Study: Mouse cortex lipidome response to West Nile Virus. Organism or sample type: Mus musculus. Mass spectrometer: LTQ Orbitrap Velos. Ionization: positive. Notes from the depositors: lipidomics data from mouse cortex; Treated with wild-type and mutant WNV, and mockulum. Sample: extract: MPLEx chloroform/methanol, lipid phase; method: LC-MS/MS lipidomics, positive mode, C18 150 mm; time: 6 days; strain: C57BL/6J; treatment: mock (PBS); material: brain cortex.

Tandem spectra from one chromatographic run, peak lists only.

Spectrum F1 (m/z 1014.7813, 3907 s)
strong (>30%): 532.5435 630.5201
medium (5-30%): 279.2674 282.2784 310.3096 385.2726 612.5097
weak (<5%): 93.0697 95.0853 307.2987

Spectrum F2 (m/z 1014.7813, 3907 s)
strong (>30%): 630.5648 996.8115
medium (5-30%): 607.5805 631.6450 997.8353
weak (<5%): 532.5731 551.5861 635.5138 965.2358 978.7880

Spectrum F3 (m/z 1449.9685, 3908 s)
strong (>30%): 848.5913 850.4957 851.5594 873.5730 874.5587 875.5137 876.5048 1432.1599
medium (5-30%): 849.4824 900.7909

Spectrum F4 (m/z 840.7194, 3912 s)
strong (>30%): 655.7181 822.7759 840.7240
medium (5-30%): 581.4667 633.6677 660.6660 753.5171 777.6736 781.7552 821.8408

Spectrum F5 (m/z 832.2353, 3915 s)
strong (>30%): 149.0444 221.0836 281.0503 299.0609 355.0687
medium (5-30%): 239.0942 285.0087 341.0164 359.0275 415.0354

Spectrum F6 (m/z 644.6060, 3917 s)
strong (>30%): 264.2339 626.6275 627.5365
medium (5-30%): 262.1992 265.2706 343.3162 380.4346 609.6140 614.5682 628.4590

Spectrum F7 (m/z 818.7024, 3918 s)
strong (>30%): 184.0728 818.6904
weak (<5%): 185.0756 677.5395

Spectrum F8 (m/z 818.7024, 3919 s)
strong (>30%): 184.0499 413.4532 458.3477 605.5052 606.5078 633.9339 650.6406 665.6920 695.6372 800.7886

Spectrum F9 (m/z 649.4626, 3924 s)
strong (>30%): 442.3421 443.3067 593.4383
medium (5-30%): 348.2979 385.2523 386.2661 387.3488 441.3412 592.4870
weak (<5%): 537.4327

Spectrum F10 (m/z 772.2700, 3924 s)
strong (>30%): 149.0443 221.0836 225.0419 239.0940
medium (5-30%): 167.0551 184.0730 281.0500 295.1016 299.0602 649.4550

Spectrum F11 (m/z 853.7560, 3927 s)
strong (>30%): 673.7589 691.6796
medium (5-30%): 373.3492 645.5732 647.0122 740.0481 754.1387 808.1486 835.8982 836.8208

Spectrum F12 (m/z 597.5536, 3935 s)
strong (>30%): 311.1895
medium (5-30%): 233.0014 312.3098 514.3309
weak (<5%): 203.1600 231.2002 251.0592 269.2786 270.3006 585.3953

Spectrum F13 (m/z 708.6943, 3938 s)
strong (>30%): 495.2638 551.3265 607.3886
medium (5-30%): 439.1989 663.4464
weak (<5%): 128.0421 181.9737 205.2508 245.8861 264.2669

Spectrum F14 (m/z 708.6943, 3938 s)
strong (>30%): 664.4926
medium (5-30%): 423.4095 608.5406 650.8856 663.4987 690.7876 691.7852 700.3126
weak (<5%): 582.4796 665.3479

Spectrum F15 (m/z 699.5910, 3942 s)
strong (>30%): 357.2677 429.3055 681.5560
medium (5-30%): 375.2545 682.6489
weak (<5%): 269.2560 385.2806 430.4068 447.3590

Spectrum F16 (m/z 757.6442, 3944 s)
strong (>30%): 697.5564 698.4948 699.5765 739.6487 740.6260
medium (5-30%): 281.0368 390.3626 503.1967 574.4996 672.7693

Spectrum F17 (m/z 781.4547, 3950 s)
strong (>30%): 339.9868 389.4512 764.2474
medium (5-30%): 392.3110 406.9029 683.6593 721.4226 722.6501 762.7679 764.9875

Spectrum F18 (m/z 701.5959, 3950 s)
strong (>30%): 358.2634 359.2709 430.3194 431.3046 683.5809
medium (5-30%): 357.2814 375.3445 376.3909 377.3806 429.3017

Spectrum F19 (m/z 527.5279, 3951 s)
strong (>30%): 509.5022 527.5281
medium (5-30%): 454.7241 485.4106
weak (<5%): 321.3281 359.0541 417.4589 467.4601

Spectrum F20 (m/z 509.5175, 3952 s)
strong (>30%): 455.4578
medium (5-30%): 434.4926 435.4425 454.4787 509.5240
weak (<5%): 417.4127 437.4021

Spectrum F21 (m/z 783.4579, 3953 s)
strong (>30%): 389.3809 407.3669 408.4419 409.4012 766.3025
medium (5-30%): 339.9518 340.9697 342.0772 391.4345 724.5143

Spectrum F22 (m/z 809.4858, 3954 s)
strong (>30%): 629.5768 647.8103
medium (5-30%): 443.2192 484.5585 641.6069 687.1725 767.7180 791.7157
weak (<5%): 264.2900 766.5695

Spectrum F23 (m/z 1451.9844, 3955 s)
strong (>30%): 576.4995 602.6190 849.5114 850.4707 851.4301 875.5748 876.4686 877.4606
medium (5-30%): 601.5049 847.4028

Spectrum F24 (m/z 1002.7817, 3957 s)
strong (>30%): 305.1890 478.3710 627.6885 717.7490 764.7627 914.4821 916.2980 958.0111 984.0916 985.0348

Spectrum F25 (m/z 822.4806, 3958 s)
strong (>30%): 488.3293 643.5680 793.2412 802.6525 803.8164 804.6843
medium (5-30%): 298.8556 548.7919 781.1426 784.8875

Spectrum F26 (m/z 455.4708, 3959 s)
strong (>30%): 258.2452 383.4258
medium (5-30%): 174.1803 177.1164 187.0910 271.0904 272.2741 301.2378 342.3162 435.0622

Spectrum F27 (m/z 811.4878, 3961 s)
strong (>30%): 183.9656 631.7043 649.7332 713.4427 752.6263 768.6523
medium (5-30%): 185.0659 628.5839 630.7107 793.6305

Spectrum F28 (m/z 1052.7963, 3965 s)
strong (>30%): 993.7510
medium (5-30%): 748.6697 766.6797 868.9518 869.8187 992.8959 994.6631 1034.8802
weak (<5%): 526.4426 788.1151

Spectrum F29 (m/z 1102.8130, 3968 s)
strong (>30%): 550.3449 792.6652 1043.7206 1046.9459 1084.8550
medium (5-30%): 485.4185 541.3663 568.2348 919.6492 1060.5569

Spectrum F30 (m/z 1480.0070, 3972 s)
strong (>30%): 602.5455 603.5878 875.4456 876.4954 877.5223 878.4976
medium (5-30%): 601.6591 850.6254 879.4868 902.3555

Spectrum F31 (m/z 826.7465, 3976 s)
strong (>30%): 185.0828 329.2997 677.3986 752.6818 763.7070 783.2279 808.9492
medium (5-30%): 767.8639 779.7961 809.7072

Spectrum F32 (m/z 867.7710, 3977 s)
strong (>30%): 687.7700 705.7729 849.9210
medium (5-30%): 664.4286 686.8093 804.6865 809.6279 811.4844 821.7257 850.8872

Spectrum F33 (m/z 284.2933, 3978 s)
strong (>30%): 248.3081 266.2799 284.2915
medium (5-30%): 249.2111 265.2861 267.1298
weak (<5%): 149.1597 156.1286 156.9036 214.1190

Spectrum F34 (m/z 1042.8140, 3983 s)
strong (>30%): 560.5754 658.5516
medium (5-30%): 310.3096 385.2729
weak (<5%): 307.2993 542.5632 578.5854 640.5414

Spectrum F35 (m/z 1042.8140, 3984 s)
strong (>30%): 658.6216 1024.8452
medium (5-30%): 635.6614
weak (<5%): 385.3400 560.6500 578.6822 1025.5475

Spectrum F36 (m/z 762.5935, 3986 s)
strong (>30%): 183.9765
medium (5-30%): 185.0122
weak (<5%): 505.0406 621.6111 719.5092 743.6793 744.6655 745.5731

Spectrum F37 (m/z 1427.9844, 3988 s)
strong (>30%): 274.9684
medium (5-30%): 256.9558 576.5084 577.5065 578.5177 604.5363 703.1483 915.2617 1184.6615 1298.3901

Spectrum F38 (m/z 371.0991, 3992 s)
strong (>30%): 285.0088
medium (5-30%): 116.9677 149.0445 195.0355 266.9982 268.9776 281.0506 299.0610
weak (<5%): 91.0574 355.0710

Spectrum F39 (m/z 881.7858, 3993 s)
strong (>30%): 278.8708 863.8698 864.7666
medium (5-30%): 577.2535 599.5310 760.0779 795.9912 819.1709 821.5990 853.8948

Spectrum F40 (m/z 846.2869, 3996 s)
strong (>30%): 149.0443 184.0727 221.0835 225.0421 239.0940 299.0605
medium (5-30%): 167.0543 281.0502 295.1022 355.0677

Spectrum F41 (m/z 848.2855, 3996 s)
strong (>30%): 149.0445 221.0836 225.0422 239.0941
medium (5-30%): 167.0551 222.0843 223.0802 226.0420 281.0501 299.0606

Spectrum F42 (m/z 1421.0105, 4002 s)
strong (>30%): 577.3188 689.5427 794.2703 813.6438 1127.4489 1298.7816 1356.1791 1365.8134 1369.7018 1404.2501

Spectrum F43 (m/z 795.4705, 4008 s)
strong (>30%): 261.0551 264.2191 477.3584 581.5792 607.4495 611.5802 615.7117 697.5281 777.9773
medium (5-30%): 752.2964

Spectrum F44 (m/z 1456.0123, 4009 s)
strong (>30%): 850.3525 851.5868 852.6324 877.5406 878.5103 879.5087 880.4578
medium (5-30%): 575.5853 603.5979 853.5494

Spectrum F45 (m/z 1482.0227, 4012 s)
strong (>30%): 603.6414 876.6765 877.5641 878.5903 879.6263 880.5723
medium (5-30%): 604.6523 605.5406 875.7892 881.6555

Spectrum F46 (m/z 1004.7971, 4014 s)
strong (>30%): 522.6116 541.4318 551.6840 733.8087 840.0736 896.2307 960.8728 985.6982 986.7579 987.5996

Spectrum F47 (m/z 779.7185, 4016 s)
strong (>30%): 233.1447 508.2903 523.7087 618.7657 638.6382 650.3413 659.6749 721.7408 761.9088 762.7267

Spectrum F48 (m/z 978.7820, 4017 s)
strong (>30%): 740.7380 915.8422 942.9313 951.1340 960.9573 961.9663
medium (5-30%): 531.6234 670.5466 832.6516 960.1407

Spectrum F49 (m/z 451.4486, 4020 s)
strong (>30%): 397.3806
medium (5-30%): 359.4255 377.3535
weak (<5%): 361.3504 379.4218

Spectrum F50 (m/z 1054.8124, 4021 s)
strong (>30%): 428.3201 430.3405 494.4453 544.2615 788.7332 914.0421 995.8301 1007.0537 1036.6660 1037.3120

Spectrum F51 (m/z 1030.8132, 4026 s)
strong (>30%): 508.8635 669.9362 766.8395 832.8817 973.8505 998.9803 1000.8276 1012.1345 1014.5770 1022.7388

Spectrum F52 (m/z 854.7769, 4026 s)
strong (>30%): 854.7848
medium (5-30%): 290.3617 373.4110 598.5590 603.5210 630.5824 693.3408 782.8192 836.8553 837.7137

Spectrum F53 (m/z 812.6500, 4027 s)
strong (>30%): 627.5831 632.7274 650.6157 714.6332 725.6150 794.8315
medium (5-30%): 207.9843 631.7662 753.5264 769.6157

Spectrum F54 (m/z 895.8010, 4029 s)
strong (>30%): 499.4096 549.4780 642.0842 712.5676 836.7339 877.9387
medium (5-30%): 709.6702 823.0225 832.8550 879.1288

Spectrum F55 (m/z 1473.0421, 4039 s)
strong (>30%): 849.5203 871.4636 872.4548 875.6384 876.7118 897.5640 898.6238 899.8037 924.7369 1473.0627

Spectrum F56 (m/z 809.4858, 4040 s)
strong (>30%): 435.5119 628.5464 629.5839 631.7527 647.7454 791.8279
medium (5-30%): 264.3115 630.3837 707.8013 711.7275

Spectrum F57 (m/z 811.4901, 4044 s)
strong (>30%): 417.4134 419.4968 435.4664 436.4853 437.4557 794.5176
medium (5-30%): 339.9759 341.9901 631.7457 793.4482

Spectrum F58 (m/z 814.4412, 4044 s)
strong (>30%): 184.0728 814.4431
medium (5-30%): 120.9660 146.0751 164.0072 207.9975 269.1979 421.6952 651.5400 673.5180

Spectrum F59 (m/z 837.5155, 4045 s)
strong (>30%): 184.0726 773.5352
medium (5-30%): 207.9986 311.8371 454.6552 653.5452 761.5005
weak (<5%): 244.9627 261.2538 614.8260

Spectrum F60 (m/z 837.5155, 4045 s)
strong (>30%): 653.6417 761.5900 791.6229 820.7870
medium (5-30%): 651.6474 652.6260 738.9104 740.8553 779.6138 795.6882

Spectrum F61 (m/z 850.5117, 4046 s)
strong (>30%): 576.5455 832.6257 835.6442
medium (5-30%): 328.3000 359.3423 563.1487 577.1959 599.6594 663.7380 813.0477

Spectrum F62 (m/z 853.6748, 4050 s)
strong (>30%): 834.9299 835.9137
medium (5-30%): 214.9454 303.1358 389.2860 543.5874 713.6030 768.1736 815.5551 818.0576

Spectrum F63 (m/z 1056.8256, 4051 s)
strong (>30%): 264.9865 657.4879 770.6709 772.2692 775.4257 792.7350 873.8855 997.5468 1000.7860 1009.9298

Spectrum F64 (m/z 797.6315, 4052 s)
strong (>30%): 197.0803 198.0836 797.6324
medium (5-30%): 199.0852
weak (<5%): 95.0853 109.1009 121.1008 123.1163 149.1320 766.6136

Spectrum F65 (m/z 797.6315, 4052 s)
strong (>30%): 197.0826 198.0939 715.6266 779.7675
medium (5-30%): 599.5710 618.0531 701.7002 755.6130 765.6538 766.5677

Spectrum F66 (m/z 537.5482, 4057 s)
strong (>30%): 446.4192 462.6873 463.5522 465.5245 481.4724 519.7258
medium (5-30%): 375.1861 413.4314 445.4742 495.4794

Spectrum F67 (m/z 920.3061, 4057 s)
strong (>30%): 149.0444 221.0835 225.0421 239.0939 299.0608
medium (5-30%): 167.0547 209.0109 281.0501 295.1018 355.0690

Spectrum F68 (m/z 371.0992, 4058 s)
strong (>30%): 116.9676 195.0354 285.0087
medium (5-30%): 149.0444 266.9982 268.9775 281.0504 299.0608 355.0683
weak (<5%): 268.9497

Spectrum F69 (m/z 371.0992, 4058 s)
strong (>30%): 299.2171 329.1496 353.2737 355.0602
medium (5-30%): 136.9816 189.1660 195.1223 227.2488 281.2034 318.3813

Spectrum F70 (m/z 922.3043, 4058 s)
strong (>30%): 149.0443 221.0835 225.0420 239.0940
medium (5-30%): 222.0838 223.0802 226.0419 281.0501 295.1021 299.0608

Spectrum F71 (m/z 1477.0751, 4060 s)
strong (>30%): 851.4468 852.4738 873.5322 874.4716 875.4792 876.4734 877.6211 899.4651 900.4850 901.6246

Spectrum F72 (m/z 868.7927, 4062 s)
strong (>30%): 405.3914 671.5864 809.6549 851.0240 852.0884
medium (5-30%): 521.4360 584.5400 700.9015 796.8557 848.4331

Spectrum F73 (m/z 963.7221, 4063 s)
strong (>30%): 655.5137
medium (5-30%): 291.1758 347.2184 945.7335
weak (<5%): 329.2206

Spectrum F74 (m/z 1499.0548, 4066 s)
strong (>30%): 873.6079 874.5624 877.5330 895.5168 897.4366 898.5149 899.5319 921.4705 923.5463 924.5431

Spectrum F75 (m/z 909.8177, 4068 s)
strong (>30%): 571.2477 657.3158 853.5425 881.1156 882.0363 891.8104
medium (5-30%): 627.3601 699.5513 850.4768 867.1616

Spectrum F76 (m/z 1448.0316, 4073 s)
strong (>30%): 797.6237 823.3246 827.4684 871.5841 872.5470 873.4758 874.6292 898.5864 900.5797 1430.3679

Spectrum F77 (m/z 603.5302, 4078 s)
strong (>30%): 265.1819 603.5286
medium (5-30%): 247.2294 321.3214 529.5248 585.6536
weak (<5%): 149.0746 266.2635 322.2770 338.3579

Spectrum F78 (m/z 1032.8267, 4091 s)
strong (>30%): 614.5581 616.6371 972.9122 1032.8358
medium (5-30%): 264.2738 793.7941 848.7762 971.7224 1013.9788 1015.1084

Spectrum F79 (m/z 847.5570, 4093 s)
strong (>30%): 339.3768 353.3754 367.4133 409.4830 423.4693
medium (5-30%): 437.3900 479.4707 563.7242 635.6121 775.9203

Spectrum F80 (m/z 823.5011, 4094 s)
strong (>30%): 805.8662
medium (5-30%): 471.4114 485.3443 639.8265 655.2704 672.7451 682.4138 713.9242 727.8429 743.4873

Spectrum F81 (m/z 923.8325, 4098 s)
strong (>30%): 649.5238 905.2729 905.9574
medium (5-30%): 594.0247 621.8529 627.4413 643.2213 784.9025 864.5554 906.7668

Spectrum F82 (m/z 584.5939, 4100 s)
strong (>30%): 488.4200 548.2805 566.4161 567.4301
medium (5-30%): 177.1431 178.1089 299.2414 385.1946 549.5670 556.3618

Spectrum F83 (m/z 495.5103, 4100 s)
strong (>30%): 285.2164 299.3487 313.2792 341.2725 355.3803 369.3476 383.3250 397.4601 411.3866 439.2311

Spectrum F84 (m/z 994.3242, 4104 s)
strong (>30%): 149.0444 221.0835 225.0423 239.0940 281.0503 299.0608
medium (5-30%): 167.0548 295.1019 355.0684 369.1202

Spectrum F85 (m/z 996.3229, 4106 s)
strong (>30%): 149.0443 221.0835 225.0421 239.0941 281.0503 299.0603
medium (5-30%): 222.0838 223.0799 226.0421 295.1015

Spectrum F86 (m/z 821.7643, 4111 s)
strong (>30%): 184.0726 785.6996
medium (5-30%): 100.1120 169.0075 175.1086 236.0264 284.0214 500.3799 577.5029 793.0436

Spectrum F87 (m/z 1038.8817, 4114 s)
strong (>30%): 1021.0198
medium (5-30%): 516.4775 691.8210 769.7745 897.9763 975.9281 977.0237 978.2469 979.6135 1003.8420

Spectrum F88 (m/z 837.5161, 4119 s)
strong (>30%): 446.5244 463.4937 464.4937
medium (5-30%): 340.0208 445.5218 653.5936 761.5850 791.6045 820.9989 821.6698

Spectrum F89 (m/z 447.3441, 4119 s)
strong (>30%): 141.0964 289.1634 307.1327
medium (5-30%): 99.1318 429.4423
weak (<5%): 83.1178 149.0991 285.8888 319.1829

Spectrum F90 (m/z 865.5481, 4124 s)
strong (>30%): 530.9294 598.5503 703.6128 819.9194 847.0171 847.7782
medium (5-30%): 723.8710 806.7659 824.0234 845.5271

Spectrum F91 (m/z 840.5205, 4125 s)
strong (>30%): 464.5042 655.6184 823.5801
medium (5-30%): 341.0364 448.4698 466.5470 699.7439 781.4401 793.5765 822.4229

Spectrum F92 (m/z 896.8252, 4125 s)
strong (>30%): 437.4606 622.9398 680.4026 811.7399 812.7098 838.2408 840.1979 877.9617 878.8634
medium (5-30%): 843.0654

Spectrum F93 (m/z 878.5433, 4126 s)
strong (>30%): 604.5677
medium (5-30%): 524.8129 525.7690 597.5779 624.6516 791.4926 805.5831 829.5559 848.6060 860.2720

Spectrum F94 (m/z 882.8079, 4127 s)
strong (>30%): 184.0727 278.9397 305.9808 601.4006 795.4850
medium (5-30%): 128.0722 314.1547 326.0651 367.6733 681.4069

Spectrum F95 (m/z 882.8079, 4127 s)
strong (>30%): 795.6212 864.8431
medium (5-30%): 338.3248 474.2173 519.7380 526.4847 599.6844 754.8519 808.9200 823.5331

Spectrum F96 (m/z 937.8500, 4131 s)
strong (>30%): 881.2462 920.0820
medium (5-30%): 283.2048 629.5310 865.1605 878.1030 888.7257 902.1193 910.0505 918.7482

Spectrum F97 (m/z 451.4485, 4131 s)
strong (>30%): 397.3700
medium (5-30%): 377.3886 379.4019 451.4431
weak (<5%): 313.3517 361.3874 378.4018 397.9902 433.3885

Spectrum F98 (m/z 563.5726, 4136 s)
strong (>30%): 509.5599
medium (5-30%): 489.5310
weak (<5%): 471.5379 473.5729 491.5703

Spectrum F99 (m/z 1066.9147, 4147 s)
strong (>30%): 1048.9469
medium (5-30%): 737.9126 979.0210 983.9810 992.9423 1005.0880 1007.0872 1018.7925 1030.9546 1049.9963

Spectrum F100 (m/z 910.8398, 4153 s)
strong (>30%): 283.0209 563.5077 851.6056 883.9542 891.9647 892.9760
medium (5-30%): 507.4839 633.8481 865.1334 894.5160
